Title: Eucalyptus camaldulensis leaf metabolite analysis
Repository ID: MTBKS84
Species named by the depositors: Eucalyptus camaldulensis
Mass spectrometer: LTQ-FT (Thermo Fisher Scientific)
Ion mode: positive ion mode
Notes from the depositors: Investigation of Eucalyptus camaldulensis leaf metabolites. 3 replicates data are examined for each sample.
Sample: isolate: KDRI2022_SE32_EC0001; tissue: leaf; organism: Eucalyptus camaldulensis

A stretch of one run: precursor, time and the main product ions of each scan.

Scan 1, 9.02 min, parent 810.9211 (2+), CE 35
666.150:16 680.067:54 681.066:4 722.415:7 723.016:7 736.579:100 737.450:7 787.865:10 788.607:10 793.162:7 1065.505:8 1164.539:15 1165.565:8 1221.575:8

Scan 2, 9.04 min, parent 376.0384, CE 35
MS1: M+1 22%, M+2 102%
307.952:100

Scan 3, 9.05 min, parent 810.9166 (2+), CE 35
666.008:13 679.818:30 680.488:27 722.631:17 736.571:100 737.407:10 788.116:17 793.548:6 1065.472:8 1066.509:5 1164.525:18 1165.577:10 1221.526:7 1222.557:4

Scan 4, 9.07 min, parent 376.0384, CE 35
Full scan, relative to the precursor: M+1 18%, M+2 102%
307.995:100

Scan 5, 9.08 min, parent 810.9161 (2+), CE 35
665.864:15 680.032:83 722.419:12 723.052:12 727.735:10 736.393:100 737.005:67 787.896:17 788.558:15 793.220:13 1065.506:12 1164.493:27 1165.587:14 1221.557:11

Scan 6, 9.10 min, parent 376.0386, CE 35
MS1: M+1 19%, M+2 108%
307.969:100

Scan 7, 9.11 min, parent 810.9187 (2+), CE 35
666.114:13 679.862:32 680.528:24 722.611:14 727.658:6 736.556:100 737.420:11 787.886:11 788.504:8 793.263:8 1065.440:9 1164.487:19 1165.527:11 1221.563:7

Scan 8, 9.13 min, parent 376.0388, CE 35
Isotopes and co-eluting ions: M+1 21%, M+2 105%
307.973:100

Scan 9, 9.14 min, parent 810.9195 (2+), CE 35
666.092:16 679.812:29 680.496:31 722.666:15 727.674:4 736.575:100 737.440:7 788.093:21 793.574:7 994.468:5 1065.455:8 1164.508:17 1165.550:11 1221.552:9

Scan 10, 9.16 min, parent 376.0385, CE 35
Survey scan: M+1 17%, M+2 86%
307.968:100

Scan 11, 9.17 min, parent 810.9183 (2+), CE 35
665.906:9 666.527:7 680.056:54 680.980:6 722.576:12 727.733:5 736.586:100 737.440:8 788.080:17 793.586:8 1065.434:8 1164.505:18 1165.597:9 1221.561:8

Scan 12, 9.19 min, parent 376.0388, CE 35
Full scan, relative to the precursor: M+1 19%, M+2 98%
307.972:100

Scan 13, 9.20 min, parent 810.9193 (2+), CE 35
666.068:15 679.808:28 680.511:25 722.624:13 736.570:100 737.470:8 788.148:18 793.585:7 801.783:4 1065.505:8 1164.498:17 1165.532:9 1221.539:7 1222.517:5

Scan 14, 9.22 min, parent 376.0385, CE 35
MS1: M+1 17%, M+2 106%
307.958:100

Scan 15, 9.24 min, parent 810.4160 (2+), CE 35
665.844:11 679.787:32 680.462:27 722.360:8 722.963:7 736.561:100 737.414:11 787.860:9 788.546:8 793.240:8 1065.441:9 1164.559:16 1165.554:9 1221.541:8

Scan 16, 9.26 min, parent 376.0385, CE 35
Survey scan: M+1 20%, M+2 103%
307.987:100

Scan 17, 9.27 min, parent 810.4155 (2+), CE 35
666.067:15 679.858:32 680.519:23 722.377:8 723.175:8 736.552:100 737.466:8 788.147:16 793.231:7 1065.477:7 1164.523:17 1165.559:9 1221.600:6 1222.644:5

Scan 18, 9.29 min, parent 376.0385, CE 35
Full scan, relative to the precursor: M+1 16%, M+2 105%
307.975:100

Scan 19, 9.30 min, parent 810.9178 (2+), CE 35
665.860:10 666.531:5 680.054:52 722.354:6 723.099:7 736.552:100 737.419:9 787.899:10 788.609:10 793.246:7 1065.517:8 1164.526:18 1165.546:9 1221.510:9

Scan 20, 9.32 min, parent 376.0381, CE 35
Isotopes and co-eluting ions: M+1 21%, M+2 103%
307.979:100

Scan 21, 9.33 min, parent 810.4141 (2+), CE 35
666.114:22 680.067:93 681.015:7 722.628:23 727.661:8 736.383:100 737.003:75 788.091:27 793.637:15 1065.494:12 1164.540:28 1165.520:16 1221.531:14 1222.574:8

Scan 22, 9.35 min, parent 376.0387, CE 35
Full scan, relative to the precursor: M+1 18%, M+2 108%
307.944:100

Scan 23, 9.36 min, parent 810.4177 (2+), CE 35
665.844:8 666.625:7 679.804:30 680.521:26 722.626:12 728.152:5 736.600:100 737.436:8 788.145:19 793.193:9 1065.459:8 1164.501:15 1165.523:8 1221.556:6

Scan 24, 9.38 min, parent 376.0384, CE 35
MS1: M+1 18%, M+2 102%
307.949:100

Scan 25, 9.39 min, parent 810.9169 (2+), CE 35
666.073:13 679.870:38 680.510:24 722.606:15 727.742:5 736.565:100 737.454:10 788.111:20 793.269:10 1065.457:8 1164.511:18 1165.577:8 1221.540:7 1222.529:5

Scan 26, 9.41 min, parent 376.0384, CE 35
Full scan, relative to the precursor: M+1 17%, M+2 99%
307.948:100

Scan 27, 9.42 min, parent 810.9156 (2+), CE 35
666.078:15 680.076:54 722.640:15 727.699:5 736.592:100 737.429:8 788.131:19 793.224:8 801.649:4 1065.490:8 1164.519:17 1165.526:9 1221.548:8 1222.560:4

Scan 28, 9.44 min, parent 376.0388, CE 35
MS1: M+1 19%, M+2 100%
307.999:100

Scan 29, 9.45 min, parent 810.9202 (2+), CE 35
666.138:12 679.844:34 680.536:25 722.621:12 736.579:100 737.470:10 788.176:17 793.511:6 1065.451:7 1066.467:5 1164.459:17 1165.550:10 1221.590:7 1222.544:5

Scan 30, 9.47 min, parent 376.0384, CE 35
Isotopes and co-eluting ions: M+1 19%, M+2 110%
307.973:100

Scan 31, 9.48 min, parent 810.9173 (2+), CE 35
666.067:15 679.854:30 680.517:25 722.367:9 723.042:6 727.874:6 736.596:100 737.432:8 788.097:18 793.141:9 1065.488:7 1164.495:17 1165.574:10 1221.538:7

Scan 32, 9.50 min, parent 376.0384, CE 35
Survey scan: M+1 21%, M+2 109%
307.969:100

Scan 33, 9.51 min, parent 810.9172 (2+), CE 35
665.887:11 666.492:9 680.065:82 722.635:21 727.740:8 736.365:100 736.991:66 788.132:26 793.148:11 994.453:7 1065.467:12 1164.507:25 1165.521:15 1221.581:11

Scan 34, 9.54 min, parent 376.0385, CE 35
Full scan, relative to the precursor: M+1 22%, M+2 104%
307.998:100

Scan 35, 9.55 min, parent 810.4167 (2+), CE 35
666.096:16 679.874:33 680.512:25 722.665:16 736.593:100 737.449:8 787.874:11 788.590:9 793.564:8 1065.495:8 1164.529:16 1165.546:9 1221.544:7 1222.511:5

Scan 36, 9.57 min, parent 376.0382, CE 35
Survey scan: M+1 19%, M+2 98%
307.972:100

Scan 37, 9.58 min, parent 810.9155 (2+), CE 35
666.082:22 679.865:53 680.484:39 722.619:23 736.389:100 737.008:70 788.103:33 792.908:7 793.661:13 1065.488:12 1164.496:26 1165.506:15 1221.533:13 1222.587:8

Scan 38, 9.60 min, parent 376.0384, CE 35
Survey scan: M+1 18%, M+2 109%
307.984:100

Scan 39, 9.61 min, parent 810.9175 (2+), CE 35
666.151:24 680.075:83 681.022:8 722.661:20 736.381:100 737.005:70 787.812:18 788.547:17 793.132:11 1065.527:11 1164.505:28 1165.583:14 1221.574:12 1222.609:7

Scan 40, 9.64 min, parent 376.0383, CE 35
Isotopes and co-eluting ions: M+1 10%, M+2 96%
307.986:100

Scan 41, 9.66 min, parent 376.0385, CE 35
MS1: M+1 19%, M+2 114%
307.976:100

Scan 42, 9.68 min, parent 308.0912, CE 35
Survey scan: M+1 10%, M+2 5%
144.063:3 162.102:28 175.038:4 179.029:100 202.037:4 212.050:14 233.070:17 244.053:14 245.131:3 266.005:8 280.085:15 290.070:5

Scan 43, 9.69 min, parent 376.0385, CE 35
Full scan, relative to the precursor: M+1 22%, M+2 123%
307.995:100

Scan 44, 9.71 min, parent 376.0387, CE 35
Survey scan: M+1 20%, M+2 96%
307.972:100

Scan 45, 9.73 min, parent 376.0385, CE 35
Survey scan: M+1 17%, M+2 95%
307.983:100

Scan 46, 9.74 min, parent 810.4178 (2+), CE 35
666.084:13 680.052:48 681.005:5 722.367:8 723.057:7 736.562:100 737.478:8 788.139:20 793.192:6 1065.492:8 1164.526:17 1165.570:11 1221.515:7 1222.583:5

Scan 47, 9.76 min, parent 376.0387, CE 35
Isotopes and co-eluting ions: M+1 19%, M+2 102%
307.958:100

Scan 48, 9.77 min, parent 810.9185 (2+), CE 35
666.068:14 679.854:36 680.505:24 722.591:14 736.580:100 737.444:7 788.130:17 792.932:5 793.679:8 1065.515:8 1164.537:18 1165.570:10 1221.531:8 1222.573:5

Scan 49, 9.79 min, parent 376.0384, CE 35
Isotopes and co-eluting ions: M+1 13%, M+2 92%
307.989:100

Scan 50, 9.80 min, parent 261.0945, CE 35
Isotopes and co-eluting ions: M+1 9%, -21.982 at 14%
119.055:4 137.142:5 155.011:3 185.137:100 201.040:5 201.897:6 212.229:13 215.167:9 215.879:5 219.085:3 222.746:4 228.977:10 243.111:21 244.227:4

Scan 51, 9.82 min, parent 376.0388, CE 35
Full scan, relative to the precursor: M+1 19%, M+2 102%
307.954:100

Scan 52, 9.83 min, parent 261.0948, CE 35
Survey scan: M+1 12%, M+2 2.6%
137.014:15 143.002:2 161.898:5 185.082:100 195.142:4 196.905:6 201.078:10 203.185:3 215.187:3 220.022:6 238.175:4 243.122:15 244.093:3 251.833:4

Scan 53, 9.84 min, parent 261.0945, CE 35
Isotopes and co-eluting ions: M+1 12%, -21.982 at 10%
99.129:11 137.124:10 146.910:8 171.037:29 173.086:8 185.061:100 195.050:8 197.015:12 201.037:18 217.233:5 220.025:20 229.187:6 243.107:49 251.879:43

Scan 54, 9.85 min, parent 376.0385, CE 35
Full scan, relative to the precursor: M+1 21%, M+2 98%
307.980:100

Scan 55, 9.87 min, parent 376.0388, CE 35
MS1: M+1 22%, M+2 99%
307.988:100

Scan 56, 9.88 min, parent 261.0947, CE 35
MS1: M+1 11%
99.091:11 137.035:10 161.204:6 184.947:100 198.847:10 215.013:6 216.168:8 218.238:7 219.242:9 220.177:6 225.165:8 243.208:20 244.122:19 252.002:12

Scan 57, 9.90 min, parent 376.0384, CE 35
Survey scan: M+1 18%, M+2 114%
307.954:100

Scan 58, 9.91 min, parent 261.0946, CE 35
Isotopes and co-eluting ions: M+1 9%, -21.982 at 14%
137.143:17 175.965:17 185.161:100 192.100:7 193.187:9 215.168:21 215.777:11 220.128:11 229.160:7 231.053:13 243.223:59 244.100:46 244.720:11 251.754:17

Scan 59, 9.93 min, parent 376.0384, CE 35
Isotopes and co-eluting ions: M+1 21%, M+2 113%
307.981:100

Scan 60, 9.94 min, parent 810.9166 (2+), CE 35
666.103:15 679.833:36 680.545:25 722.375:7 723.004:7 727.690:5 736.581:100 737.448:7 788.092:18 793.178:7 1065.496:8 1164.524:18 1165.557:10 1221.558:7

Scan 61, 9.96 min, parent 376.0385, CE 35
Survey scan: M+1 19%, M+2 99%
307.970:100

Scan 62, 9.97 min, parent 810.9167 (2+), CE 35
666.067:23 679.872:52 680.483:36 722.632:21 728.074:7 736.380:100 736.988:65 787.896:18 788.523:13 793.176:13 1065.533:11 1164.501:28 1165.561:15 1221.542:11

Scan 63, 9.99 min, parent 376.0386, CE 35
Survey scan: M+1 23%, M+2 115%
307.976:100

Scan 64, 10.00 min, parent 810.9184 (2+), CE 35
665.884:9 666.624:7 679.845:30 680.488:23 722.605:14 727.728:5 736.578:100 737.463:7 788.095:19 793.621:7 1065.473:8 1164.519:16 1165.575:10 1221.546:8

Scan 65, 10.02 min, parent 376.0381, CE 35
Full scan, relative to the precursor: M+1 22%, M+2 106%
307.968:100

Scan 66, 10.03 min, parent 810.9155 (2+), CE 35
665.870:17 666.482:12 680.069:97 680.982:8 722.643:26 736.368:100 737.014:79 787.892:18 788.648:16 793.460:10 1065.481:13 1164.482:31 1165.519:17 1221.583:13

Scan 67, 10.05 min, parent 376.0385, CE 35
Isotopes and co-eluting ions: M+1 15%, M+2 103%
308.002:100

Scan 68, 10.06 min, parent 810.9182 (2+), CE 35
666.091:24 679.833:44 680.473:41 722.578:21 727.661:8 736.356:100 737.015:72 787.887:17 788.556:15 793.636:10 1065.493:11 1164.505:28 1165.559:13 1221.524:13

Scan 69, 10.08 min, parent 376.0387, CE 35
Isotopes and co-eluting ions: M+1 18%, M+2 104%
307.966:100

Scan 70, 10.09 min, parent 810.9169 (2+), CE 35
666.083:25 679.886:57 680.538:42 722.438:17 723.112:11 736.353:100 737.012:71 787.878:18 788.530:15 793.586:12 1065.479:12 1164.522:28 1165.544:15 1221.539:13

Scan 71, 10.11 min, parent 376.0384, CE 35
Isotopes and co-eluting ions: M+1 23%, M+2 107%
307.964:100

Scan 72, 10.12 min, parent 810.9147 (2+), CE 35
665.847:14 666.528:11 679.830:51 680.442:43 722.627:27 736.367:100 737.004:77 787.862:17 788.531:16 793.180:13 1065.478:14 1164.508:31 1165.527:16 1221.576:11

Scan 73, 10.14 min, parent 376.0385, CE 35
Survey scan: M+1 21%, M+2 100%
307.979:100

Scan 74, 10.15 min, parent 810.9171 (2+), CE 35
666.059:15 679.873:31 680.477:23 722.427:9 723.095:5 727.714:4 736.625:100 788.112:18 793.180:8 1065.480:8 1164.531:16 1165.550:9 1221.558:7 1222.568:4

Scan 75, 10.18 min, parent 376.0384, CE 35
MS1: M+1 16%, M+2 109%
307.950:100

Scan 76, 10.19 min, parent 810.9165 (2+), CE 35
666.053:13 679.849:32 680.539:25 722.435:11 723.058:6 727.696:7 736.586:100 737.478:9 788.103:19 793.254:9 1065.526:9 1164.505:18 1165.562:8 1221.564:7

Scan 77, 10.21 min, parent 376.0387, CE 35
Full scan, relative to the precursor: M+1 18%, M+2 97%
307.940:100

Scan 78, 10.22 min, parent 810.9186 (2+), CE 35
666.123:15 679.860:33 680.531:23 722.629:16 736.590:100 737.458:7 787.902:11 788.554:9 793.297:9 1065.454:7 1164.514:17 1165.587:10 1221.555:6 1222.526:5

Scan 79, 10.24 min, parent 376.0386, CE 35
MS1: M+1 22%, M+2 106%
307.978:100

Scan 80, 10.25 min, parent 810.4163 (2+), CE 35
666.087:23 680.039:89 680.949:10 722.466:15 723.188:12 727.707:9 736.374:100 737.024:72 788.088:32 793.200:14 1065.485:12 1164.496:28 1165.551:14 1221.513:12

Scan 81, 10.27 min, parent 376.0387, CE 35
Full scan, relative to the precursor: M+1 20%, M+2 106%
307.991:100

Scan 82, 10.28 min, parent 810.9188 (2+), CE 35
666.082:14 679.811:29 680.460:26 722.620:13 727.980:5 736.588:100 737.460:9 788.124:19 792.926:4 793.684:6 1065.447:8 1164.494:17 1165.526:8 1221.531:8

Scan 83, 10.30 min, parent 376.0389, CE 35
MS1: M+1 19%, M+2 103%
307.987:100

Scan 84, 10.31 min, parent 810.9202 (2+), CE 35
666.160:16 679.823:30 680.458:26 722.646:15 736.592:100 737.450:7 787.883:13 788.540:9 793.198:7 1065.441:8 1066.467:5 1164.514:17 1165.544:10 1221.515:7

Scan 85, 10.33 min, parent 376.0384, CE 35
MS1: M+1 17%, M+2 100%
307.940:100

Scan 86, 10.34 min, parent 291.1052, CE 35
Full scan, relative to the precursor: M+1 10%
129.035:100 185.137:22 201.044:3 245.049:3 273.112:15

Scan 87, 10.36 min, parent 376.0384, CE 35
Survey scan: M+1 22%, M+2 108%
307.945:100

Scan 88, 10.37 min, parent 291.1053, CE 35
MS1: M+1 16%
129.130:100 185.096:18 200.997:2 245.158:6 273.104:10

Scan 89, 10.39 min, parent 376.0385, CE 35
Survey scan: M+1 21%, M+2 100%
307.990:100

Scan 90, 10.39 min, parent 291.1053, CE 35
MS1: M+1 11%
129.042:100 185.128:24 201.152:3 245.103:3 273.012:12

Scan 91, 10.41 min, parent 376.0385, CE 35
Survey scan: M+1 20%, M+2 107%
307.961:100
